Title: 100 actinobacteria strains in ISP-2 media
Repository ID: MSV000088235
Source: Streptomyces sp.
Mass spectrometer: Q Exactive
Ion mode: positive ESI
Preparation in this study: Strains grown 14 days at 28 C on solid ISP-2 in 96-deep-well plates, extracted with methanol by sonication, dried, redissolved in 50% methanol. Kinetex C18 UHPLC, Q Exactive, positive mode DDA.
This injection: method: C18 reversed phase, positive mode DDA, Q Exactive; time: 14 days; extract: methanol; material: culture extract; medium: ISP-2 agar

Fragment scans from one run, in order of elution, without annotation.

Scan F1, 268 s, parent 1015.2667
strong (>30%): 519.1293
medium (5-30%): 385.1257 520.1326
weak (<5%): 501.1206 367.1160 345.1333

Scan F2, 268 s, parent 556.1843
strong (>30%): 345.1332 317.1382
medium (5-30%): 363.1438 346.1364 299.1277 194.0481 379.1207 479.1367 327.1223 176.0376 420.1476 318.1411 114.0550
weak (<5%): 289.1435 492.1687 281.1173 271.1324 159.0919 364.1460 461.1270 118.0321 301.1431

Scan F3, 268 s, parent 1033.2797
strong (>30%): 519.1292
medium (5-30%): 520.1326 385.1255
weak (<5%): 501.1190 345.1340

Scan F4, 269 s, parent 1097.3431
strong (>30%): 345.1333 363.1438
medium (5-30%): 317.1382 204.0325 346.1364 142.0499 566.1690 222.0430 364.1472
weak (<5%): 548.1580 584.1790 236.0584 218.0482 299.1276 118.0321 289.1432 186.0219 159.0913 538.1738

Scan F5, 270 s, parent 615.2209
strong (>30%): 218.0479 236.0584 345.1329 200.0373 118.0319
medium (5-30%): 363.1434 317.1380 136.0425 346.1362 138.0548 562.1736 156.0653 480.1682
weak (<5%): 219.0515 237.0619 172.0425 299.1273 364.1467 580.1841 201.0409 184.0602 101.0231

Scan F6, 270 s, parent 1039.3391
strong (>30%): 345.1331 363.1436
medium (5-30%): 508.1632 346.1364 317.1380 364.1469 480.1684
weak (<5%): 509.1662 526.1736 462.1577 490.1528 146.0269 130.0498 299.1275 479.1370 327.1227 379.1201

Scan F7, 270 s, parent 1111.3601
strong (>30%): 236.0585 218.0480 345.1330
medium (5-30%): 363.1435 200.0373 118.0320 580.1843 562.1738
weak (<5%): 317.1381 136.0426 346.1363 156.0653 237.0620 480.1683 138.0548 364.1469 598.1951 219.0516 581.1873 172.0425 563.1767 101.0230

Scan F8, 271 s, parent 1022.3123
strong (>30%): 345.1331 363.1436
medium (5-30%): 317.1382 508.1632 346.1364 480.1685
weak (<5%): 364.1469 130.0499 299.1277 146.0269 462.1578 327.1229 289.1431 379.1202 490.1528 479.1364 309.1119 255.1383 318.1420 118.0320

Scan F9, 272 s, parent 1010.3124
strong (>30%): 479.1368 379.1207 497.1473 317.1380
medium (5-30%): 345.1330 461.1262 480.1401 327.1224 301.1431 380.1240 363.1437 420.1472 299.1273 498.1508
weak (<5%): 273.1482 283.1327 443.1155 271.1327 335.1309 433.1311 365.1052 203.0699

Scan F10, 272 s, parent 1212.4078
strong (>30%): 236.0586 218.0481 345.1331
medium (5-30%): 363.1436 200.0374 580.1843 562.1740 118.0320 598.1947
weak (<5%): 136.0426 317.1380 480.1689 237.0622 156.0654 346.1365 364.1469 138.0549 581.1883 219.0517 563.1764 172.0425 101.0231

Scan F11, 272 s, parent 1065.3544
strong (>30%): 345.1331 363.1436
medium (5-30%): 317.1381 346.1364 160.0426 522.1788 480.1682 178.0531
weak (<5%): 364.1469 118.0320 299.1275 144.0655 504.1681 289.1432 318.1418 327.1226

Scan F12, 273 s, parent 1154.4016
strong (>30%): 236.0585 345.1329 218.0480 363.1434
medium (5-30%): 200.0373 580.1841 118.0320 562.1736 317.1380 522.1786 346.1363
weak (<5%): 364.1468 136.0425 480.1684 598.1950 237.0620 160.0425 156.0653 178.0530 540.1891 138.0548 581.1874
